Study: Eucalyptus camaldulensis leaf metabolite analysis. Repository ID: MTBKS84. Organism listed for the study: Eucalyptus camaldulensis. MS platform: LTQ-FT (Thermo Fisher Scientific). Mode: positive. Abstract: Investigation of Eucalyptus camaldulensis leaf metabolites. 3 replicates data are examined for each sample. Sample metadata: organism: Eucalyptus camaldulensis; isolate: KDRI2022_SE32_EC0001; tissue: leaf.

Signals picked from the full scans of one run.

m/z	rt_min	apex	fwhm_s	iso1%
904.508	45.22	2.0e4	10	60
904.474	45.22	1.8e4	10	61
487.269	45.22	1.7e4	13	24
545.384	45.22	1.4e4	12	43
909.428	45.22	1.2e4	10	51
505.280	45.22	1.1e4	15	31
869.491	45.22	1.1e4	10	41
237.181	45.22	1.1e4	13	-
1123.724	45.26	1.1e4	52	-
259.167	45.29	3.0e4	9	-
311.995	45.29	1.3e4	88	-
377.042	45.32	1.5e4	87	-
235.181	45.35	6.1e4	7	-
532.348	45.35	2.6e4	12	41
537.304	45.35	2.0e4	12	45
925.478	45.41	6.7e4	12	48
920.502	45.41	1.8e4	10	37
920.467	45.41	1.7e4	10	45
925.422	45.41	1.4e4	12	35
925.457	45.41	1.2e4	10	44
308.001	45.45	5.0e4	43	10
397.238	45.45	3.6e4	8	18
380.032	45.45	2.7e4	12	19
941.510	45.45	1.4e4	12	49
487.269	45.61	1.2e4	13	32
380.032	45.77	2.1e4	10	-
941.510	45.77	1.8e4	12	41
936.554	45.77	1.7e4	12	50
1009.572	45.77	1.1e4	25	53
663.390	45.90	1.8e4	10	59
615.219	45.90	1.5e4	59	-
1020.612	45.90	1.5e4	19	53
667.422	45.90	1.1e4	10	-
469.259	46.03	1.2e4	14	26
1018.596	46.06	4.8e4	10	66
1023.551	46.06	3.2e4	10	50
235.181	46.09	6.4e4	52	-
308.001	46.09	4.3e4	45	11
1007.557	46.13	2.7e4	13	55
907.468	46.13	2.4e4	27	59
1002.601	46.13	2.4e4	13	50
902.512	46.13	2.0e4	27	-
763.425	46.13	1.4e4	17	40
376.038	46.23	5.5e4	17	-
775.426	46.38	1.6e4	13	-
481.257	46.41	1.6e4	10	-
487.269	46.41	1.4e4	23	20
759.430	46.44	1.4e4	10	49
235.181	46.62	6.1e4	44	18
376.038	46.62	5.7e4	13	20
665.406	46.65	6.7e4	15	28
1125.686	46.65	5.2e4	352	-
308.001	46.65	3.7e4	7	-
380.032	46.65	1.7e4	25	-
235.181	46.69	5.5e4	15	-
429.225	46.73	1.2e4	13	30
325.144	46.80	4.6e4	8	8
877.494	46.80	1.3e4	19	34
325.136	46.80	1.2e4	10	-
325.144	46.83	4.9e4	12	7
505.280	46.93	3.2e4	14	35
861.499	46.93	2.2e4	21	40
616.203	46.93	1.4e4	42	-
856.544	46.97	1.4e4	19	47
456.275	47.00	1.2e4	15	-
630.219	47.11	6.7e4	50	31
630.192	47.11	1.2e4	40	35
309.999	47.18	2.2e4	21	18
376.039	47.25	6.6e4	8	-
378.035	47.25	6.0e4	177	16
763.426	47.25	3.5e4	15	49
505.280	47.25	1.9e4	11	34
481.257	47.28	2.3e4	13	36
455.287	47.28	1.9e4	17	19
588.208	47.28	1.7e4	30	48
376.029	47.28	1.4e4	172	-
227.636	47.28	1.3e4	15	34
473.298	47.28	1.2e4	19	30
376.038	47.31	5.9e4	42	-
455.265	47.31	4.7e4	15	31
473.275	47.31	3.5e4	15	30
476.301	47.31	1.3e4	9	31
311.995	47.31	1.3e4	15	-
227.637	47.34	1.3e4	17	27
251.092	47.34	1.3e4	13	-
308.001	47.37	4.6e4	15	12
235.181	47.37	3.5e4	9	-
380.033	47.40	2.4e4	55	19
308.002	47.46	3.6e4	8	-
443.241	47.49	1.8e4	14	17
377.042	47.60	1.2e4	22	-
235.181	47.64	4.5e4	8	-
309.998	47.67	2.0e4	15	-
308.001	47.89	3.4e4	24	-
473.290	47.89	2.6e4	11	31
763.426	47.92	5.9e4	22	46
758.470	47.92	3.6e4	22	57
747.417	47.92	3.3e4	24	23
747.393	47.92	3.2e4	24	29
742.438	47.92	2.1e4	24	45
763.411	47.92	1.8e4	22	50
763.386	47.92	1.4e4	22	49
545.384	47.92	1.2e4	13	44
235.181	47.96	4.7e4	9	14
742.461	47.96	1.9e4	24	50
893.489	48.18	1.7e4	20	-
602.224	48.22	1.3e4	54	32
861.499	48.26	3.4e4	13	51
856.544	48.26	2.6e4	11	44
842.564	48.26	1.3e4	22	45
888.534	48.26	1.3e4	22	61
1123.724	48.26	1.3e4	46	58
469.259	48.30	5.1e4	15	35
847.520	48.40	2.3e4	24	48
664.240	48.40	1.3e4	31	35
635.395	48.50	4.1e4	13	32
905.489	48.50	2.7e4	22	50
455.265	48.50	2.4e4	15	27
900.533	48.50	1.5e4	22	43
487.269	48.53	4.4e4	18	27
779.442	48.53	1.9e4	24	24
473.275	48.53	1.6e4	18	29
779.416	48.53	1.2e4	27	55
845.504	48.56	4.6e4	12	68
845.487	48.56	1.3e4	10	81
845.455	48.56	1.2e4	12	45
779.457	48.59	6.2e4	29	36
376.038	48.59	4.8e4	25	-
840.548	48.59	2.4e4	12	54
774.501	48.62	2.2e4	31	36
309.999	48.74	2.0e4	9	-
469.259	48.85	3.7e4	13	32
745.415	48.89	3.0e4	22	52
829.509	48.89	2.0e4	13	39
740.459	48.89	1.8e4	24	40
473.290	49.00	2.0e4	11	-
455.280	49.00	2.0e4	17	-
1124.651	49.03	1.8e4	160	39
843.488	49.14	1.6e4	11	40
1123.597	49.18	3.3e4	165	70
387.217	49.46	1.8e4	14	26
986.606	49.50	1.3e4	26	52
691.404	49.54	1.6e4	23	34
827.494	49.57	2.4e4	14	61
991.562	49.57	1.5e4	24	53
455.280	49.61	5.8e4	16	31
473.290	49.61	4.0e4	16	32
998.622	49.61	1.9e4	13	59
309.999	49.65	2.2e4	9	-
376.038	49.76	4.3e4	37	-
511.209	49.76	2.5e4	9	38
235.181	49.80	4.9e4	61	4
759.431	49.80	1.4e4	22	59
1123.647	49.91	2.4e4	173	-
376.039	49.95	4.7e4	19	-
378.035	49.95	3.9e4	25	-
380.032	49.95	1.6e4	18	-
540.613	50.07	5.3e4	10	72
311.995	50.07	4.4e4	14	13
304.633	50.07	1.6e4	31	-
308.004	50.07	1.3e4	12	-
311.995	50.11	3.1e4	14	18
307.994	50.11	3.0e4	14	8
307.998	50.11	2.2e4	12	-
553.263	50.11	1.2e4	18	-
405.456	50.11	1.1e4	43	-
405.204	50.15	1.1e4	31	44
309.999	50.18	5.1e4	11	-
304.641	50.18	3.6e4	27	31
405.206	50.18	1.7e4	60	29
405.458	50.18	1.2e4	39	-
607.266	50.32	3.1e4	86	32
304.634	50.32	2.2e4	62	64
397.212	50.32	1.5e4	17	-
304.642	50.44	2.2e4	6	-
821.391	50.73	1.2e4	44	-
405.207	50.80	1.5e4	67	-
631.264	50.80	1.4e4	52	-
405.460	50.80	1.2e4	34	-
810.339	50.80	1.1e4	94	35
405.196	50.88	1.8e4	70	-
610.298	50.88	1.5e4	177	21
405.447	50.88	1.5e4	65	-
309.998	50.88	1.3e4	53	-
1101.616	51.04	1.3e4	58	65
811.404	51.08	3.9e4	12	-
305.136	51.08	1.5e4	27	-
610.276	51.11	4.4e4	120	15
811.904	51.11	1.4e4	67	-
304.641	51.15	5.9e4	9	-
304.644	51.15	1.8e4	17	-
405.207	51.19	1.5e4	51	-
397.212	51.27	2.5e4	19	-
405.196	51.27	1.6e4	19	-
304.634	51.43	2.2e4	29	62
821.391	51.43	1.2e4	37	98
610.260	51.47	5.2e4	177	-
405.447	51.47	1.3e4	73	-
405.455	51.47	1.1e4	24	-
305.143	51.47	1.1e4	66	-
